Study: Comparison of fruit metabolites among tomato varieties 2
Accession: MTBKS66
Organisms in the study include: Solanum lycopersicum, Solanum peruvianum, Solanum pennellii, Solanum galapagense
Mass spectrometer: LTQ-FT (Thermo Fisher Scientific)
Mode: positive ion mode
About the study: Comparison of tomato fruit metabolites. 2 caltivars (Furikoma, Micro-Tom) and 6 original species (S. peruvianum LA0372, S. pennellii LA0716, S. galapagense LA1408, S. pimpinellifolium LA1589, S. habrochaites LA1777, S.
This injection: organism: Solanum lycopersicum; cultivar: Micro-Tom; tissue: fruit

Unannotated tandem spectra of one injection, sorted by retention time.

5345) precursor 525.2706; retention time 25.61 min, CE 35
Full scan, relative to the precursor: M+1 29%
mz = 165.1930 171.1422 175.1749 179.1641 189.0921 191.2145 199.1845 203.1824 213.0969 231.1155 259.2217 277.2711 315.0283 367.3220 427.1370 481.3326 507.1766
INTENSITY = 4 4 4 4 3 2 9 4 2 4 100 17 2 3 2 2 10

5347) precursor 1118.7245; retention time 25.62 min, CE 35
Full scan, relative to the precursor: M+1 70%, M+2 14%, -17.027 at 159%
mz = 613.7264 622.2786 690.6356 750.3528 773.2552 779.3638 793.6368 884.3695 956.5247 1020.2482 1025.8584 1086.5750 1100.3094
INTENSITY = 41 65 14 32 97 24 100 26 62 60 72 48 23

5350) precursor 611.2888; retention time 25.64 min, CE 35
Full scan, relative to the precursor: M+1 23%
mz = 195.0309 196.0838 197.1295 236.1778 237.2790 365.2914 366.1932 367.2095 369.1872 370.2795 397.2842 398.2683 399.2589 436.1317 437.2456 438.1774 448.2273 449.2075 450.2269 579.2231 593.1774 594.2735
INTENSITY = 11 8 4 4 5 4 8 10 8 8 24 59 84 4 8 9 16 55 100 40 6 3

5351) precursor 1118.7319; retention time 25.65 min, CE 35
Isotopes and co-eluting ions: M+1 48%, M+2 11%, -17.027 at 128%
mz = 466.1153 603.0435 666.3673 776.5378 793.6177 794.5796 809.6797 811.8727 834.9185 862.3839 888.3708 889.1099 891.4022 938.6257 956.4611 981.6285 1020.3320 1042.2405 1074.6479 1086.7010 1100.3304
INTENSITY = 6 7 9 29 7 30 30 10 5 100 15 29 41 15 6 16 51 24 44 12 24

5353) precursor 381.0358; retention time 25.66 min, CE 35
mz = 311.9822 312.9883
INTENSITY = 29 100

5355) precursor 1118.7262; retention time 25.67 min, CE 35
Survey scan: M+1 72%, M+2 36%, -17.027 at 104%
mz = 595.2938 698.5151 755.3231 896.0173 916.2280 955.5555 956.5552 1020.0015 1082.8059
INTENSITY = 30 100 32 18 12 76 25 6 14

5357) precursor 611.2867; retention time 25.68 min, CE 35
mz = 195.0762 196.1889 197.1492 236.2175 237.1373 365.1633 366.3013 367.2543 368.2394 369.2054 370.2582 397.1765 398.2288 399.2056 436.2584 437.2483 438.2787 448.1541 449.1825 450.1953 579.2546 593.4589
INTENSITY = 8 9 6 5 5 6 10 11 5 8 5 32 60 86 6 10 11 18 59 100 42 6

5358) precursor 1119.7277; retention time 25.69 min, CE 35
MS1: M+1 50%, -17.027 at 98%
mz = 349.3354 396.4221 485.3975 538.3985 629.9337 633.4358 674.0690 706.7198 720.3521 751.7789 795.0828 852.5503 929.2112 955.2222 957.5316 1014.6340 1019.0881 1021.1477 1050.2532 1065.3738
INTENSITY = 54 34 26 16 18 21 68 41 14 54 83 27 62 16 100 36 77 54 23 38

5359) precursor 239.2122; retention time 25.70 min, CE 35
mz = 80.9953 128.1117 131.0961 142.0338 155.1661 159.0056 167.0701 167.9064 177.1215 197.2158 198.0790 201.8782 203.0189 204.2568 207.0394 209.0843 211.2525 218.0856 218.9385 221.2471 223.1379 230.1585
INTENSITY = 5 7 23 11 44 24 9 27 24 60 37 30 39 21 21 34 37 12 8 100 12 31

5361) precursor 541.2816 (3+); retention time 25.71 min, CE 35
mz = 491.3129 497.8725 509.7027 525.7036 679.9869 736.5189 737.4039
INTENSITY = 11 4 10 5 5 100 2

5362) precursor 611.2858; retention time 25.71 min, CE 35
mz = 174.1590 195.0652 196.0806 197.1409 236.2672 365.2515 366.3269 367.2045 369.1745 370.1458 397.2573 398.2622 399.2430 436.2006 437.2195 438.2446 448.2426 449.2462 450.3257 579.3411 593.2854 594.3129
INTENSITY = 4 12 8 5 4 7 10 9 7 9 36 64 89 6 8 13 17 70 100 52 7 5

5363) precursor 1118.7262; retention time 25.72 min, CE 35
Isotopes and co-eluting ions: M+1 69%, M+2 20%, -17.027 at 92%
mz = 350.2460 645.7111 669.1218 725.4354 802.3530 829.0798 956.7133 1032.1726 1043.5476 1074.2302 1100.8466
INTENSITY = 16 39 95 100 22 34 29 29 36 40 42

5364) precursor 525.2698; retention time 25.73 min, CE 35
mz = 157.1631 175.2255 179.1466 185.2387 199.1806 201.2022 203.1194 231.1237 241.2638 259.2106 261.2327 277.1731 283.2633 287.1331 301.2767 471.2307 481.3900 489.3606 507.2819
INTENSITY = 3 3 2 12 4 10 3 3 12 100 2 11 2 3 4 2 3 3 8

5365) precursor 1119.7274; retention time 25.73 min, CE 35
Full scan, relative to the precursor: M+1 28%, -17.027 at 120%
mz = 601.7202 658.2183 687.2120 695.4179 697.2936 702.5555 710.8577 731.7739 795.2326 830.6019 853.3999 864.1440 903.3247 913.6390 925.4792 957.4677 1004.5239 1029.3633 1043.2743 1084.4430 1101.2822 1103.0376
INTENSITY = 7 8 15 29 23 6 5 8 80 24 30 7 38 13 12 97 24 17 24 100 67 7

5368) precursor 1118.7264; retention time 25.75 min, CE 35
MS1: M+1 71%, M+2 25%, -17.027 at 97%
mz = 620.1058 630.4359 663.5627 791.6606 794.4758 1045.8906 1082.3262 1100.2462
INTENSITY = 39 19 15 38 12 46 63 100

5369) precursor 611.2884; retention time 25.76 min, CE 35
mz = 195.0565 196.1208 236.2865 237.1999 365.1079 366.2220 367.1957 369.1503 370.3140 397.2380 398.2626 399.2884 436.2563 437.2474 438.3044 448.2632 449.2311 450.3214 578.8129 579.4411 593.2162 594.1940
INTENSITY = 14 10 6 6 9 11 13 9 10 36 57 99 7 10 13 23 69 100 12 37 7 6

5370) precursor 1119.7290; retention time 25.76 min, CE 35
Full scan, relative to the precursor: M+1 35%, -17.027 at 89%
mz = 365.2906 391.2611 556.4358 558.4830 704.2587 712.6642 793.9887 795.4075 796.3824 870.9410 885.3779 956.4775 957.0913 1008.1711 1091.7590 1092.8641 1101.4869
INTENSITY = 76 100 24 36 74 83 72 26 80 63 28 33 40 18 36 47 22

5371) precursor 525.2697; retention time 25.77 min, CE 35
mz = 156.0724 159.1679 165.1236 173.0862 175.2239 185.2034 201.2539 259.2985 275.0782 277.1117 321.2353 327.2059 363.0087 386.9783 389.2996 403.3593 443.6653 456.8239 468.3324 480.7900 481.4303 507.1849
INTENSITY = 5 4 5 6 5 13 8 100 3 16 5 3 3 3 4 5 4 5 3 3 3 30

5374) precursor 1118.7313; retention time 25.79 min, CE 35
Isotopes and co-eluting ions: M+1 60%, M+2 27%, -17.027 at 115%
mz = 429.2611 488.3803 632.7778 682.3059 700.3806 759.5178 761.9290 794.0407 840.4381 877.4546 898.4174 899.4496 1055.5582 1070.0405 1086.1981 1090.5665
INTENSITY = 46 31 47 28 34 23 35 50 59 20 100 35 15 44 15 30

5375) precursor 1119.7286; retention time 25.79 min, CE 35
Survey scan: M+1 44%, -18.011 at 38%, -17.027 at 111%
mz = 646.4550 675.7572 680.3890 691.0159 780.9633 794.1826 795.3304 847.3300 939.3574 957.4061 1101.3105
INTENSITY = 20 4 6 28 10 28 25 10 17 100 33

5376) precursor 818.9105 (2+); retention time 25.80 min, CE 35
mz = 472.4500 665.9868 680.1315 688.1121 722.3275 736.2968 736.9147 737.5332 744.5811 778.0825 786.6003 787.4423 800.6841 801.5447 994.3187 1065.4924 1066.4064 1164.5173 1165.4528 1221.5569 1222.6345 1358.5154
INTENSITY = 9 20 64 7 8 61 27 8 17 54 100 16 11 19 13 20 10 47 18 14 7 9

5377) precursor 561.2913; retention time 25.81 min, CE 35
mz = 313.3006 335.0405 360.8159 371.2255 380.4049 391.1760 398.9318 440.5092 457.4149 468.2520 471.3819 473.5018 474.4229 479.7255 491.5896 506.5718 510.6197 511.5553 516.9277 534.2512 543.2172 551.2396
INTENSITY = 12 11 13 14 10 6 27 6 7 8 9 15 100 9 14 7 14 12 12 6 14 6

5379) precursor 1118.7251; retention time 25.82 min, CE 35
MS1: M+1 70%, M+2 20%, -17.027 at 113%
mz = 485.2336 587.4548 794.2800 870.8862 907.8044 938.1959 1028.4681 1099.8784
INTENSITY = 62 23 23 31 31 72 43 100

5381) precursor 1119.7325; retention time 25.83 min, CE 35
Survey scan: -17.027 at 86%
mz = 350.9861 485.5594 529.1117 598.2240 654.6653 777.3731 795.6941 796.3259 873.4541 957.2988 1064.3660 1085.0103
INTENSITY = 27 30 17 11 12 34 33 9 8 100 39 33

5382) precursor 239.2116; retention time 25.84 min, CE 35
mz = 111.0683 136.9616 139.0824 144.0163 161.1789 170.1200 177.0676 181.2305 182.0573 183.1228 198.1911 202.9937 203.8808 207.0117 208.2164 209.0702 211.0574 216.2191 217.2438 221.1741 223.2756 229.7612
INTENSITY = 26 30 16 17 17 19 41 45 22 60 23 77 18 15 75 19 29 21 21 100 14 22

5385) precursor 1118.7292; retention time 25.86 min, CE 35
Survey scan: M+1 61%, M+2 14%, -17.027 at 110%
mz = 568.8624 659.1216 689.4777 742.5442 750.3198 759.1272 794.6801 802.3175 805.6302 829.3857 887.9161 919.3187 956.2421 1045.6654 1060.1210 1064.0419 1100.7897
INTENSITY = 13 17 13 17 12 38 27 45 84 100 44 58 62 37 20 14 32

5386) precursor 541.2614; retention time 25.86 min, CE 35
mz = 404.8354 406.7901 456.2328 475.1404 481.9216 483.7886 489.1882 489.8544 491.3179 492.4587 497.7197 498.3488 504.3222 509.7256 510.4921 523.1934 524.6733 525.5496 526.1546 529.0974 533.6619
INTENSITY = 8 2 7 5 7 6 4 2 100 3 23 7 3 69 6 3 7 31 6 5 5

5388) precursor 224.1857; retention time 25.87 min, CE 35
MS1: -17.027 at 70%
mz = 153.9905 159.2010 160.0792 165.9928 183.0270 187.1760 189.0576 196.1652 196.9899 206.1778 207.1057 208.1310 209.1550 210.0634
INTENSITY = 2 2 3 3 15 4 3 5 5 7 100 36 3 8

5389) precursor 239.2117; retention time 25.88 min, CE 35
mz = 97.9045 104.0154 113.1255 122.9437 125.1328 133.0401 137.1079 152.1954 163.2136 169.1127 179.0453 181.2064 183.1642 193.1114 195.1097 198.8765 200.8626 205.0251 216.1777 221.1284 222.1312 224.0081
INTENSITY = 13 22 8 10 12 64 19 14 10 21 24 42 15 57 19 55 17 42 13 100 65 16

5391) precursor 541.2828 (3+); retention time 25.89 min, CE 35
mz = 491.3800 498.0115 509.6885 525.6167 582.8986 680.0516 736.5303 737.4587
INTENSITY = 11 3 8 4 2 5 100 5
